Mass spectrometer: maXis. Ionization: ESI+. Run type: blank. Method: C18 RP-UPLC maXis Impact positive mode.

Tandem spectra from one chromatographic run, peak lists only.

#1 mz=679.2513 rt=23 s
<masses>365.1360 337.1059 366.1372 338.1067 365.0710 367.1422</masses>
<heights>100 56 17 12 8 5</heights>

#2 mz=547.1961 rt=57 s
<masses>337.1039 338.1059 233.0783 339.1106</masses>
<heights>100 20 15 4</heights>

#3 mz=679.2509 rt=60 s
<masses>365.1355 337.1047 366.1395 338.1101 622.0311</masses>
<heights>100 53 24 7 5</heights>

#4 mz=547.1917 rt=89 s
<masses>337.1046 338.1076 233.0782 339.1082 234.0823</masses>
<heights>100 22 13 5 2</heights>

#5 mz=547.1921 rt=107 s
<masses>337.1038 338.1089 233.0771 339.1085 149.0626</masses>
<heights>100 20 15 3 3</heights>

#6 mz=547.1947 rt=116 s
<masses>337.1052 338.1064 233.0782 339.1136 234.0805</masses>
<heights>100 22 18 5 2</heights>

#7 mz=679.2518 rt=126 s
<masses>365.1355 337.1031 366.1416 338.1045 622.0247 365.0739</masses>
<heights>100 47 20 14 4 3</heights>

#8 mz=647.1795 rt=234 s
<masses>337.1040 333.0620 338.1065 149.0588 334.0662 622.0303</masses>
<heights>100 22 13 3 2 2</heights>

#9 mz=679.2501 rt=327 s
<masses>365.1363 337.1063 366.1390 338.1064 367.1484</masses>
<heights>100 54 19 9 5</heights>

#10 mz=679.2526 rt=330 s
<masses>365.1363 337.1038 366.1375 338.1052 367.1455 243.0986</masses>
<heights>100 67 29 7 3 3</heights>

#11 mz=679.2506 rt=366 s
<masses>365.1365 337.1049 366.1398 338.1069 105.0324 622.0316</masses>
<heights>100 44 21 7 4 3</heights>

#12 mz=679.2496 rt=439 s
<masses>365.1359 337.1052 366.1414 338.1083 105.0358 367.1489</masses>
<heights>100 61 21 11 4 3</heights>

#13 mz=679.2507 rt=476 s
<masses>365.1366 337.1038 677.4832 366.1388 338.1102 184.0729 366.1052</masses>
<heights>100 54 47 20 14 13 4</heights>

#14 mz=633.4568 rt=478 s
<masses>633.4562 633.3859</masses>
<heights>100 4</heights>

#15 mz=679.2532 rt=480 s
<masses>365.1353 337.1053 366.1402 184.0737 338.1046 339.1139 367.1462</masses>
<heights>100 56 25 18 12 5 4</heights>

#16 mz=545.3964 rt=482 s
<masses>545.4041 337.1059 338.1067 233.0761</masses>
<heights>100 34 10 5</heights>

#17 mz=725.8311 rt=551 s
<masses>725.8355 666.4853 542.4885 447.2944 679.4571 438.2912 409.2649 496.8342 467.3013 389.2425 496.3260 505.3387 667.4890 117.0908</masses>
<heights>100 21 19 14 12 11 9 9 9 9 8 8 8 7</heights>

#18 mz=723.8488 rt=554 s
<masses>542.4915 666.4841 438.2911 467.3096 563.3752 117.0907 409.2690 380.2470 496.3293 184.0732 337.1054 505.3311 186.1241 157.1026</masses>
<heights>100 87 75 75 75 69 64 63 62 57 55 50 49 48</heights>

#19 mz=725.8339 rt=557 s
<masses>725.8348 337.1053 542.4902 438.2946 467.3091 438.7903 157.1033 666.4869 679.4645 338.1054 612.4184 351.2259 447.2938 389.2510</masses>
<heights>100 26 13 9 9 9 8 8 7 7 7 7 7 6</heights>

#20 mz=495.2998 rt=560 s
<masses>495.2996 494.5657 495.5679</masses>
<heights>100 22 6</heights>

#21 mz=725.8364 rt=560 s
<masses>725.8334 438.2888 542.4899 467.3076 679.4586 409.2690 496.3324 505.3317 666.4811 554.3750 525.3560 563.3814 496.8308 621.4180</masses>
<heights>100 16 11 9 9 8 8 8 7 7 7 7 7 6</heights>

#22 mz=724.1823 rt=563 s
<masses>117.0908 505.3340 679.4609 467.3058 621.4131 438.2937 409.2666 175.1355 447.2912 525.3555 542.4876 389.2524 563.3809 496.3261</masses>
<heights>100 75 66 65 60 60 54 48 42 41 41 37 37 35</heights>

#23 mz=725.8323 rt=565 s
<masses>725.8322 438.2880 679.4639 380.2448 117.0902 505.3344 389.2516 447.2962 409.2701 467.3088 563.3784 525.3481 175.1315 496.3353</masses>
<heights>100 10 8 7 7 7 6 6 5 5 5 5 5 4</heights>

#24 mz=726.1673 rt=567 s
<masses>726.1691 409.2650 447.2932 496.3317 505.3343 679.4628 438.2883 525.3511 117.0912 467.3130 175.1334 380.2471 186.1251 563.3762</masses>
<heights>100 14 13 13 12 12 12 10 10 9 7 7 7 7</heights>

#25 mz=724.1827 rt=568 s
<masses>389.2533 117.0900 438.2884 679.4634 447.2906 467.3106 621.4188 666.4839 563.3774 525.3525 380.2472 542.4936 409.2684 505.3302</masses>
<heights>100 90 87 84 80 75 70 63 62 61 60 59 57 56</heights>

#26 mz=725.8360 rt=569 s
<masses>725.8354 467.3096 409.2651 438.2867 496.8306 447.2899 679.4631 117.0912 563.3746 380.2453 496.3342 389.2510 351.2255 621.4126</masses>
<heights>100 9 9 8 8 7 7 7 6 6 6 6 6 6</heights>

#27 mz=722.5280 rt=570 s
<masses>447.2927 438.2879 496.3329 117.0909 679.4606 389.2518 525.3539 467.3097 621.4175 175.1321 409.2681 505.3340 563.3792 380.2472</masses>
<heights>100 81 68 63 61 60 58 58 58 54 52 47 47 43</heights>

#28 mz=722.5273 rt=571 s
<masses>438.2893 447.2924 117.0906 679.4586 409.2678 505.3310 467.3099 389.2492 563.3730 496.3269 438.7887 380.2427 621.4191 496.8318</masses>
<heights>100 98 98 73 70 69 64 62 61 56 55 55 54 54</heights>

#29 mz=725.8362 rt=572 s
<masses>725.8348 467.3109 117.0917 380.2446 505.3334 447.2940 438.2901 409.2681 175.1327 621.4150 467.8160 563.3757 679.4600 438.7922</masses>
<heights>100 12 8 8 8 7 7 7 6 6 6 6 5 5</heights>

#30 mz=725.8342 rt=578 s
<masses>725.8344 467.3087 409.2664 447.2891 679.4562 380.2462 389.2484 505.3334 621.4193 496.3304 438.7901 438.2872 409.7716 157.1223</masses>
<heights>100 8 7 7 7 6 6 6 5 5 5 5 5 4</heights>

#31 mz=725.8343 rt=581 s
<masses>725.8331 438.2886 409.2659 679.4560 467.3062 505.3364 525.3519 175.1319 447.2914 389.2487 117.0908 621.4211 467.8100 496.3278</masses>
<heights>100 11 10 7 7 7 7 7 6 6 6 6 5 5</heights>

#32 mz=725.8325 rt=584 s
<masses>725.8351 438.2862 496.3324 467.3055 621.4189 679.4604 447.2935 409.2671 525.3532 186.1248 389.2517 380.2465 117.0917 505.3342</masses>
<heights>100 10 10 8 8 8 7 7 7 6 6 6 4 4</heights>

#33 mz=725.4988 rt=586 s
<masses>725.4980 467.3051 438.2893 505.3328 117.0921 496.3280 409.2668 175.1323 563.3764 621.4249 525.3503 380.2478 679.4659 554.3734</masses>
<heights>100 12 12 11 10 9 9 9 9 8 8 8 7 7</heights>

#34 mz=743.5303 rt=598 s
<masses>184.0731 525.3507 467.3138 409.2696 737.5038 554.3771 605.5469 117.0910 447.2903 496.3304 679.4616 186.1217 505.3329 175.1314</masses>
<heights>100 31 29 29 28 27 24 24 23 22 22 17 17 16</heights>

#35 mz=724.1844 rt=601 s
<masses>117.0914 115.0755 233.1728 467.3100 409.2714 87.0433 175.1306 438.2838 621.4158 505.3406 186.1269 361.2718 679.4637 563.3762</masses>
<heights>100 55 54 51 47 44 43 42 36 35 35 35 34 32</heights>

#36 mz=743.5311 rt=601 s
<masses>184.0734 117.0900 409.2664 447.2918 438.2880 737.4955 157.1209 679.4641 467.3086 389.2453 621.4213 563.3727 496.3307 115.0749</masses>
<heights>100 31 30 28 26 23 20 20 20 19 18 18 17 17</heights>

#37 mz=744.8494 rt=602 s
<masses>744.8488 184.0726 117.0929 467.3093 737.5063 679.4627 438.2874 389.2526 621.4172 525.3487 409.2722 505.3331 496.3271 447.2906</masses>
<heights>100 20 14 11 11 10 10 9 9 8 8 8 8 7</heights>

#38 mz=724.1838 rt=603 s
<masses>117.0919 99.0799 175.1311 361.2759 389.2447 447.2975 496.3187 291.2134 621.4114 438.7899 505.3329 563.3704 87.0428 371.2433</masses>
<heights>100 65 65 47 42 40 39 34 31 31 27 26 25 24</heights>

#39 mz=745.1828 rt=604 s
<masses>745.1814 184.0721 380.2473 409.2672 496.3332 438.2837 117.0916 467.3065 447.2923 505.3339 737.5016 679.4595 175.1312 621.4192</masses>
<heights>100 18 13 13 12 12 9 9 8 8 8 8 8 7</heights>

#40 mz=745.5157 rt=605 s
<masses>745.5157 438.2908 737.4991 496.3290 467.3104 184.0728 447.2910 409.2692 467.8114 525.3475 505.3377 496.8314 679.4590 389.2523</masses>
<heights>100 21 15 15 15 14 14 13 11 11 10 9 9 9</heights>

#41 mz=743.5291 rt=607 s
<masses>184.0734 496.3305 438.2856 409.2719 679.4613 389.2541 117.0910 554.3723 737.5008 467.3102 505.3329 447.2914 186.1222 409.7743</masses>
<heights>100 97 91 89 87 79 77 76 74 70 70 65 64 63</heights>

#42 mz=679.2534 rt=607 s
<masses>365.1347 337.1040 366.1408 338.1060 339.1088 337.0670 243.0943 677.4733</masses>
<heights>100 61 29 10 4 4 4 4</heights>

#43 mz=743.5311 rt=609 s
<masses>409.2658 467.3105 679.4608 117.0917 621.4239 737.5020 447.2940 505.3342 389.2535 563.3748 380.2443 184.0762 525.3537 496.8326</masses>
<heights>100 90 88 86 82 77 71 71 68 68 63 58 57 56</heights>

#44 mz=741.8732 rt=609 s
<masses>438.2870 505.3363 467.3087 175.1333 117.0918 389.2512 447.2937 409.2669 380.2430 621.4194 737.5029 496.8323 679.4676 525.3564</masses>
<heights>100 98 97 81 79 79 75 73 66 66 66 65 61 61</heights>

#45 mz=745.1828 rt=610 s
<masses>745.1837 438.2903 409.2659 679.4626 496.3315 467.3104 117.0906 554.3741 737.5018 505.3318 467.8127 175.1329 438.7919 621.4199</masses>
<heights>100 12 10 8 8 8 7 7 7 7 7 7 7 6</heights>

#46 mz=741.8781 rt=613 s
<masses>438.2896 467.3091 409.2679 175.1327 737.5043 447.2940 496.3297 679.4612 505.3333 525.3553 467.8097 563.3774 389.2502 621.4188</masses>
<heights>100 96 88 87 86 85 84 81 76 75 67 67 63 58</heights>

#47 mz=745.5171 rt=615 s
<masses>745.5159 438.2874 467.3096 737.5043 409.2663 447.2933 117.0904 525.3517 679.4589 496.3339 621.4190 380.2427 186.1243 505.3359</masses>
<heights>100 18 17 14 14 14 14 13 13 12 12 9 9 8</heights>

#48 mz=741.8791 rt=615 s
<masses>447.2940 438.2888 117.0908 496.3298 467.3099 409.2669 525.3529 389.2516 175.1330 737.5066 505.3333 679.4567 563.3776 621.4171</masses>
<heights>100 97 96 87 76 75 72 69 68 66 64 64 63 63</heights>

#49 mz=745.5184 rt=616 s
<masses>745.5168 409.2669 117.0912 438.2892 496.3313 447.2952 380.2447 525.3521 679.4612 496.8331 467.3078 737.5040 505.3332 389.2522</masses>
<heights>100 16 15 15 14 13 12 12 11 11 11 10 10 10</heights>

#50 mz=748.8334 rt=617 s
<masses>745.1816 745.5172 745.8509 746.1871 744.8488 746.5188</masses>
<heights>100 95 42 20 13 8</heights>

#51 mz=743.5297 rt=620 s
<masses>447.2925 117.0906 467.3113 737.5000 438.2871 409.2686 621.4163 496.3299 563.3755 679.4613 505.3351 389.2525 175.1323 380.2465</masses>
<heights>100 92 88 79 75 72 72 69 67 64 59 54 51 49</heights>

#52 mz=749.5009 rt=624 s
<masses>745.8514 746.1860 745.5180 746.5239 117.0918 746.8482 679.4584 737.5083 563.3755 175.1318 738.4973 232.1128 745.1888 505.3365</masses>
<heights>100 51 26 19 8 7 5 5 5 5 5 5 5 4</heights>

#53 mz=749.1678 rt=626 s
<masses>745.5161 745.8492 746.1812 745.1810 746.5180 175.1314 117.0908 679.4597 746.8569 621.4241 309.0987 745.7472 746.0707</masses>
<heights>100 61 29 22 12 4 4 3 3 3 2 2 2</heights>

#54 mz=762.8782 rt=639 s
<masses>117.0921 505.3359 438.2868 525.3499 554.3742 409.2714 380.2463 679.4538 737.4973 175.1335 496.3266 467.3144 115.0757 447.2916</masses>
<heights>100 97 92 83 82 76 73 73 67 65 63 57 53 53</heights>

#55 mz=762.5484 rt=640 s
<masses>409.2661 467.3075 380.2486 99.0815 117.0908 563.3839 525.3586 175.1331 447.2947 496.3275 621.4179 389.2445 505.3332 737.5075</masses>
<heights>100 94 88 76 74 70 65 65 64 63 61 55 53 47</heights>

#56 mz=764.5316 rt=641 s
<masses>764.5308 438.2875 409.2664 496.3353 467.3054 117.0912 505.3330 447.2908 233.1764 525.3551 583.3967 155.0772 554.3707 621.4207</masses>
<heights>100 18 15 13 12 12 12 11 10 9 8 8 8 8</heights>

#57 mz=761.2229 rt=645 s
<masses>438.2900 467.3119 175.1315 737.5097 563.3746 117.0897 525.3492 496.3298 438.7946 447.2950 389.2518 505.3348 679.4568 621.4185</masses>
<heights>100 98 95 93 81 80 73 72 70 69 69 69 67 64</heights>

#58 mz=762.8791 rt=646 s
<masses>117.0908 409.2685 438.2867 467.3127 438.7877 737.5042 554.3725 679.4624 447.2928 525.3512 496.3298 563.3772 233.1753 175.1330</masses>
<heights>100 98 91 77 75 72 70 68 67 61 59 56 55 55</heights>

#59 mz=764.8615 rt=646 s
<masses>764.8642 438.2886 380.2463 409.2663 117.0902 525.3528 496.3308 467.3071 554.3701 447.2945 679.4666 389.2542 621.4174 563.3758</masses>
<heights>100 20 16 14 13 13 13 11 11 11 11 11 10 9</heights>

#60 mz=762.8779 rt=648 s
<masses>438.2874 117.0913 175.1330 467.3119 525.3531 380.2471 679.4620 737.5021 409.2670 554.3743 447.2930 157.1034 496.3305 621.4179</masses>
<heights>100 94 66 62 61 57 56 55 52 49 48 45 43 42</heights>

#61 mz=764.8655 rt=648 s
<masses>764.8644 496.3285 525.3497 467.3089 554.3699 380.2453 438.2896 175.1336 563.3753 447.2897 621.4206 679.4617 117.0918 505.3334</masses>
<heights>100 18 16 16 15 15 12 12 11 11 11 10 10 9</heights>

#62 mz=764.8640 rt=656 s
<masses>764.8633 496.3328 409.2674 438.2878 467.3086 447.2912 525.3511 505.3366 117.0910 621.4191 380.2472 554.3730 389.2516 563.3746</masses>
<heights>100 18 18 16 16 16 14 12 12 11 11 11 10 10</heights>

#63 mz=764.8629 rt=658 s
<masses>764.8639 467.3098 438.2882 496.3303 409.2679 525.3517 117.0921 467.8139 679.4589 737.5046 389.2505 505.3364 447.2934 621.4185</masses>
<heights>100 20 17 14 14 13 12 12 11 11 11 11 10 10</heights>

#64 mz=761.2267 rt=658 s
<masses>496.3307 438.2900 409.2661 467.3089 175.1328 737.5009 380.2478 525.3538 447.2938 117.0910 679.4603 563.3762 505.3360 389.2509</masses>
<heights>100 88 88 85 82 78 70 69 69 68 64 57 55 53</heights>

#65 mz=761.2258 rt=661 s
<masses>409.2677 467.3089 438.2887 496.3337 447.2912 117.0911 679.4619 380.2469 175.1327 186.1245 737.5073 389.2517 525.3500 563.3776</masses>
<heights>100 99 98 98 96 82 77 68 67 66 65 65 58 58</heights>

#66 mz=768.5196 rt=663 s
<masses>764.8629 765.1980 765.5301 764.5291 765.8671 764.1973 766.2100 117.0907 439.3763 713.3944 621.4124 737.5018 764.9689 423.1903</masses>
<heights>100 70 38 24 9 5 4 4 3 3 3 2 2 2</heights>

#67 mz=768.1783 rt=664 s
<masses>764.5288 764.8630 765.1968 765.5338 765.8662 764.1960 495.4418 764.4054 766.2039 521.4572 737.5043 439.3801</masses>
<heights>100 91 53 21 8 8 3 3 3 3 2 2</heights>

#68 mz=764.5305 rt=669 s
<masses>764.5295 438.2884 467.3079 447.2929 496.3282 389.2505 679.4642 117.0911 554.3737 496.8338 737.5038 313.2011 621.4146 563.3790</masses>
<heights>100 13 12 10 9 9 9 9 8 8 7 7 7 7</heights>

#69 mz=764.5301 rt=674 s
<masses>764.5306 438.2875 467.3133 380.2480 554.3768 737.5007 447.2932 496.3279 117.0907 175.1327 525.3526 679.4610 389.2527 409.2673</masses>
<heights>100 17 13 10 10 9 9 9 8 8 8 8 7 6</heights>

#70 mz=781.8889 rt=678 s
<masses>496.3311 467.3107 117.0915 99.0819 438.8008 409.2637 505.3330 737.5015 389.2440 447.2947 380.2434 175.1271 583.3918 525.3508</masses>
<heights>100 94 69 66 55 51 47 45 41 41 38 37 34 34</heights>

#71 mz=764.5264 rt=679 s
<masses>764.5289 496.3297 438.2866 737.5067 525.3538 447.2929 505.3430 679.4612 380.2396 554.3763 525.8571 175.1314 583.8861 467.3079</masses>
<heights>100 9 9 9 8 8 8 7 7 7 6 5 5 5</heights>

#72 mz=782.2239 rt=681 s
<masses>467.3091 175.1329 438.2834 496.3360 525.3589 467.8142 505.3388 380.2463 737.5027 554.3723 438.7905 563.3776 447.2925 679.4703</masses>
<heights>100 83 71 65 59 57 52 51 50 48 48 44 41 39</heights>

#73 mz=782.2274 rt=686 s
<masses>467.3103 117.0915 447.2959 525.3516 438.2901 496.8340 554.3741 737.5026 175.1324 467.8120 505.3355 186.1225 409.7685 409.2669</masses>
<heights>100 61 48 47 45 44 39 38 37 36 36 35 35 33</heights>

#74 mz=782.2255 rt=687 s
<masses>496.3321 525.3482 467.3151 175.1325 117.0900 554.3699 409.2699 447.2902 438.2858 583.3966 505.3367 679.4719 737.5023 621.4202</masses>
<heights>100 97 93 87 84 81 75 75 71 71 67 65 65 61</heights>

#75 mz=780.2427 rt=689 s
<masses>467.3082 409.2680 496.3293 438.2888 117.0915 525.3486 389.2501 737.5046 467.8086 505.3352 679.4600 621.4184 525.8544 157.1212</masses>
<heights>100 82 79 76 72 70 60 53 53 50 49 49 48 46</heights>

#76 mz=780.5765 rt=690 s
<masses>438.2890 409.2676 496.3275 117.0913 380.2459 525.3511 467.3102 505.3349 496.8314 447.2936 467.8145 175.1330 438.7922 563.3758</masses>
<heights>100 92 89 80 73 72 70 68 65 63 57 54 53 53</heights>

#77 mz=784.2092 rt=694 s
<masses>784.2113 496.3312 525.3530 409.2657 467.3075 438.2858 737.4976 380.2470 117.0916 447.2944 186.1247 554.3744 554.8751 467.8148</masses>
<heights>100 16 14 14 13 10 10 10 9 9 8 8 8 7</heights>

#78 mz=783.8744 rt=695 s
<masses>783.8777 467.3112 496.3313 525.3503 438.2901 447.2932 117.0910 496.8343 505.3371 679.4632 409.2645 99.0808 563.3772 389.2518</masses>
<heights>100 10 9 8 8 7 7 7 7 6 6 6 6 6</heights>

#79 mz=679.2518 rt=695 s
<masses>365.1354 337.1028 366.1384 338.1068 133.9740 607.3882</masses>
<heights>100 67 27 14 6 5</heights>

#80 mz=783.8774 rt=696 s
<masses>783.8778 467.3092 496.3317 438.2915 525.3558 737.4993 409.2688 554.3718 563.3788 679.4605 389.2495 380.2475 447.2935 496.8348</masses>
<heights>100 9 9 8 8 7 6 6 5 5 5 5 5 5</heights>

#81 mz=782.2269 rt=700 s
<masses>467.3114 496.3298 409.2644 438.2911 380.2463 117.0917 525.3517 467.8146 679.4628 175.1338 737.5021 525.8527 621.4172 612.4120</masses>
<heights>100 95 91 67 66 47 46 46 46 45 44 42 41 41</heights>

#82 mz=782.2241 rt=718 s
<masses>447.2914 467.3102 496.8307 496.3308 389.2485 351.2279 175.1307 554.3667 409.2699 438.7842 583.3940 621.4164 186.1213 679.4645</masses>
<heights>100 97 94 78 73 66 63 61 59 56 56 54 52 50</heights>

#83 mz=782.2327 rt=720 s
<masses>438.2843 117.0914 409.2660 583.3873 380.2491 496.3353 554.3710 467.3078 447.2852 157.1029 554.8827 563.3729 389.2512 505.3381</masses>
<heights>100 79 78 76 72 65 63 60 57 49 48 47 46 46</heights>

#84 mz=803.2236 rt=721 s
<masses>803.2236 438.2901 409.2690 117.0917 175.1323 621.4191 795.5483 467.3120 380.2537 496.3356 215.1428 244.1662 447.2813 505.3429</masses>
<heights>100 10 9 9 8 7 7 6 6 5 5 5 5 5</heights>
